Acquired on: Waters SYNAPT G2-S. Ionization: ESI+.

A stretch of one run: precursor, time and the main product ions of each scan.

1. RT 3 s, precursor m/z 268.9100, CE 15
m/z | INTENSITY
226.8759 | 0.22
218.8791 | 0.28
212.8817 | 0.32
211.8809 | 0.45
211.8651 | 0.25
210.8799 | 0.44
207.2395 | 0.34
192.8719 | 0.48
184.9482 | 0.28
184.0294 | 0.30
174.1313 | 0.44
172.0943 | 0.26
169.8794 | 0.27
168.9308 | 0.21
155.8123 | 0.25
149.9105 | 0.21
127.8749 | 0.23
116.0532 | 1.00

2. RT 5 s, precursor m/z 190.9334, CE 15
m/z | INTENSITY
157.0606 | 0.47
150.9176 | 0.19
150.9083 | 0.22
135.0435 | 1.00
132.9045 | 0.55
118.9202 | 0.30
116.9359 | 0.25
116.9318 | 0.46
113.9481 | 0.22
110.9766 | 0.26
110.0599 | 0.23
106.9559 | 0.25

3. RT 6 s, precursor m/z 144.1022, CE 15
m/z | INTENSITY
144.1027 | 1.00
113.0296 | 0.31

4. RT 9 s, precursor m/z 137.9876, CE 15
m/z | INTENSITY
100.9571 | 1.00

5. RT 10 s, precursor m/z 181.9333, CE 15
m/z | INTENSITY
176.1011 | 0.73
157.8431 | 1.00
148.9240 | 0.90
106.0015 | 0.63

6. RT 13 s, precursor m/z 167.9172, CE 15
m/z | INTENSITY
142.0780 | 0.45
130.9656 | 0.62
115.0553 | 0.62
113.9645 | 0.45
112.9530 | 1.00
109.8974 | 0.58

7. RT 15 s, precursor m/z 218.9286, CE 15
m/z | INTENSITY
205.8057 | 0.29
202.2543 | 0.41
190.2224 | 0.29
186.9131 | 0.61
184.1665 | 0.39
182.8631 | 0.32
162.0076 | 0.29
153.9086 | 0.29
145.9699 | 0.27
144.0787 | 0.45
133.9120 | 0.43
132.9943 | 0.27
130.9265 | 0.30
130.9156 | 0.39
127.0731 | 0.27
118.9226 | 1.00
115.9669 | 0.45
102.9440 | 0.34

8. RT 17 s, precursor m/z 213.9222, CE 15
m/z | INTENSITY
158.1852 | 0.53
156.8918 | 0.50
155.0765 | 0.60
152.9245 | 0.53
138.9519 | 0.50
137.9815 | 1.00
134.8928 | 0.57
133.9095 | 0.67
113.9645 | 0.47
100.9338 | 0.50

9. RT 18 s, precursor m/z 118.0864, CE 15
m/z | INTENSITY
116.9954 | 1.00

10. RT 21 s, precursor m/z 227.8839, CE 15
m/z | INTENSITY
191.9398 | 0.16
190.9475 | 0.16
186.8956 | 0.20
170.9208 | 0.13
170.8644 | 0.27
167.9344 | 0.17
167.9167 | 0.32
166.8981 | 0.13
154.0522 | 0.23
151.9058 | 0.15
150.9188 | 0.14
150.9115 | 0.13
149.9053 | 0.45
133.9110 | 0.22
133.9042 | 0.32
132.9613 | 0.13
132.9035 | 1.00
131.1031 | 0.16

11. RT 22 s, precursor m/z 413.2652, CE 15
m/z | INTENSITY
413.2603 | 0.36
399.1516 | 0.58
338.7993 | 0.58
329.8439 | 0.41
327.7832 | 0.49
308.8118 | 0.44
308.3152 | 0.46
292.8544 | 1.00
275.8375 | 0.39
268.9219 | 0.46
267.8472 | 0.79
264.8058 | 0.61
248.8219 | 0.36
224.8134 | 0.42
206.8684 | 0.54
171.8623 | 0.56
164.1434 | 0.42
118.8963 | 0.49

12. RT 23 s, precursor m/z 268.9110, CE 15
m/z | INTENSITY
239.7767 | 0.25
227.8463 | 0.32
210.8829 | 1.00
196.8902 | 0.24
192.8706 | 0.63
180.2099 | 0.33
168.8726 | 0.22
166.9364 | 0.61
150.9161 | 0.44
149.9053 | 0.27
147.0288 | 0.24
144.1310 | 0.36
140.8817 | 0.86
136.9040 | 0.29
132.9083 | 0.54
128.8705 | 0.22
115.8874 | 0.42
100.9271 | 0.26

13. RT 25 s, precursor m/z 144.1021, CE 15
m/z | INTENSITY
144.1032 | 1.00
132.0830 | 0.36

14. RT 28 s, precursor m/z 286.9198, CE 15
m/z | INTENSITY
286.9229 | 0.04
259.7587 | 0.04
245.8910 | 0.06
230.2911 | 0.04
228.8878 | 0.06
227.8904 | 0.07
227.8838 | 0.40
212.8706 | 0.09
211.8713 | 0.06
210.8731 | 0.12
209.8739 | 1.00
206.9111 | 0.05
203.8777 | 0.05
192.8706 | 0.12
170.9237 | 0.05
150.9172 | 0.05
129.9026 | 0.05
111.8921 | 0.07

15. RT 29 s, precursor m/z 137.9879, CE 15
m/z | INTENSITY
100.3067 | 1.00

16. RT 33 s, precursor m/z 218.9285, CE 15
m/z | INTENSITY
200.9720 | 0.25
185.9671 | 0.41
184.9594 | 0.26
183.9657 | 0.42
183.9588 | 0.33
182.9611 | 0.94
154.9702 | 0.25
154.9649 | 0.25
144.1035 | 0.37
142.9498 | 0.28
138.9727 | 0.66
128.9699 | 0.22
126.9743 | 0.39
126.9386 | 0.43
116.9151 | 0.20
110.9589 | 0.69
109.9650 | 0.58
108.9627 | 1.00

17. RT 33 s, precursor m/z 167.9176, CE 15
m/z | INTENSITY
159.9426 | 0.46
159.0036 | 0.37
136.9758 | 1.00
129.0158 | 0.37
112.9229 | 0.23
109.0046 | 0.37
101.0219 | 0.43
101.0175 | 0.67

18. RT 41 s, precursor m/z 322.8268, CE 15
m/z | INTENSITY
319.0327 | 0.77
311.0766 | 0.87
267.0004 | 0.51
243.0414 | 0.51
196.8807 | 0.38
196.8678 | 0.49
186.9096 | 0.44
164.9340 | 0.64
146.0821 | 0.38
146.0575 | 0.77
142.9456 | 0.72
134.0196 | 0.72
132.9651 | 1.00
122.0620 | 0.90
118.0517 | 0.49
112.8946 | 0.49
101.0211 | 0.56

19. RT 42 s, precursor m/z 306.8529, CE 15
m/z | INTENSITY
231.9808 | 0.25
196.8803 | 0.42
196.0026 | 0.56
193.0468 | 0.26
193.0390 | 0.36
189.9890 | 0.42
186.1019 | 0.25
164.9293 | 0.31
164.9212 | 0.53
163.9665 | 0.29
162.0570 | 0.28
158.9160 | 0.33
156.0756 | 1.00
152.0116 | 0.53
136.0473 | 0.78
134.0436 | 0.25
132.9889 | 0.26
124.9387 | 0.36

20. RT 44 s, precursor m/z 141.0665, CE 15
m/z | INTENSITY
141.0683 | 1.00
124.1128 | 0.25
123.0549 | 0.29
102.0545 | 0.60

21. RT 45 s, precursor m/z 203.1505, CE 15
m/z | INTENSITY
175.1166 | 0.24
171.8824 | 0.35
162.1266 | 0.21
161.9778 | 0.38
161.1277 | 0.38
159.1302 | 0.28
158.1317 | 0.65
144.1206 | 0.24
143.1155 | 0.65
130.0861 | 1.00
130.0319 | 0.25
126.0532 | 0.28
120.9545 | 0.28
116.1057 | 0.22
114.9477 | 0.29
108.0814 | 0.72

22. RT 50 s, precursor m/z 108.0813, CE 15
m/z | INTENSITY
106.0662 | 1.00

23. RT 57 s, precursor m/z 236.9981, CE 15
m/z | INTENSITY
223.0695 | 0.25
213.1575 | 0.34
196.0977 | 0.34
196.0930 | 0.42
195.1111 | 0.46
194.0136 | 0.25
192.0692 | 0.25
167.0825 | 0.30
157.0670 | 0.48
155.0658 | 0.44
150.0583 | 0.36
148.0758 | 0.30
147.0431 | 0.26
144.1042 | 0.25
136.1049 | 0.29
128.1075 | 1.00
114.0567 | 0.34
103.0154 | 0.43

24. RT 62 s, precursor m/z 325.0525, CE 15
m/z | INTENSITY
218.0350 | 0.39
211.0448 | 0.33
209.8980 | 0.47
186.9696 | 0.45
179.9489 | 0.37
168.0039 | 1.00
167.0174 | 0.72
165.0344 | 0.73
164.9337 | 0.56
152.0743 | 0.75
150.0538 | 1.00
148.0803 | 0.35
140.0002 | 0.41
136.9327 | 0.45
134.0619 | 0.45
133.9866 | 0.37
122.0564 | 0.80
119.0499 | 0.93

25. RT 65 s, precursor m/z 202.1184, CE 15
m/z | INTENSITY
190.8296 | 0.30
185.0729 | 0.57
173.0123 | 0.36
165.0118 | 0.36
158.1343 | 0.62
158.1277 | 0.86
158.0948 | 0.27
157.0758 | 0.68
144.8647 | 0.48
134.0616 | 0.52
132.0808 | 1.00
130.0856 | 0.30
130.0650 | 0.27
126.1116 | 0.27
124.9881 | 0.34
124.0982 | 0.30
117.0579 | 0.32
114.0552 | 0.77

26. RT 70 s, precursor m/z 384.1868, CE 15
m/z | INTENSITY
253.0788 | 0.21
252.0715 | 1.00
234.0624 | 0.27
208.0997 | 0.18
192.0534 | 0.25
188.0568 | 0.39
164.0820 | 0.18
163.0788 | 0.11
162.0782 | 0.47
157.9684 | 0.11
157.0809 | 0.24
156.0766 | 0.44
148.0637 | 0.19
147.0432 | 0.13
136.0745 | 0.10
136.0622 | 0.65
110.0745 | 0.43
110.0702 | 0.23

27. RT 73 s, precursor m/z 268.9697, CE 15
m/z | INTENSITY
224.8328 | 0.45
210.8792 | 0.53
181.0720 | 0.63
179.0338 | 0.42
165.0994 | 0.42
160.0752 | 0.65
158.9141 | 0.47
152.0732 | 0.85
148.0761 | 0.82
146.0588 | 1.00
138.0922 | 0.66
133.9133 | 0.44
131.9666 | 0.74
128.1099 | 0.65
122.0229 | 0.47
111.9690 | 0.47
111.0045 | 0.48
106.0650 | 0.48

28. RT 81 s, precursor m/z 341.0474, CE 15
m/z | INTENSITY
267.0569 | 0.68
199.0196 | 0.70
196.9532 | 0.82
188.8338 | 0.74
173.0794 | 0.86
168.9579 | 0.64
167.0287 | 0.62
166.0519 | 0.60
161.0971 | 0.84
160.0511 | 0.72
158.9237 | 0.64
155.0398 | 0.64
151.9930 | 0.70
149.0080 | 0.58
141.0177 | 0.80
134.0988 | 0.96
120.0360 | 0.61
118.9797 | 1.00

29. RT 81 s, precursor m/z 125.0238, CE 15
m/z | INTENSITY
125.0267 | 0.88
110.0217 | 1.00

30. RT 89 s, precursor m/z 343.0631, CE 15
m/z | INTENSITY
290.0681 | 0.37
238.9697 | 0.29
200.0127 | 0.35
168.9075 | 0.37
168.1006 | 0.60
167.9811 | 0.27
167.0309 | 0.54
166.0078 | 0.38
157.9898 | 0.31
152.9055 | 0.30
152.0725 | 1.00
152.0517 | 0.33
144.9184 | 0.29
142.0453 | 0.26
139.0540 | 0.37
139.0244 | 0.32
126.0762 | 0.26
112.9937 | 0.38
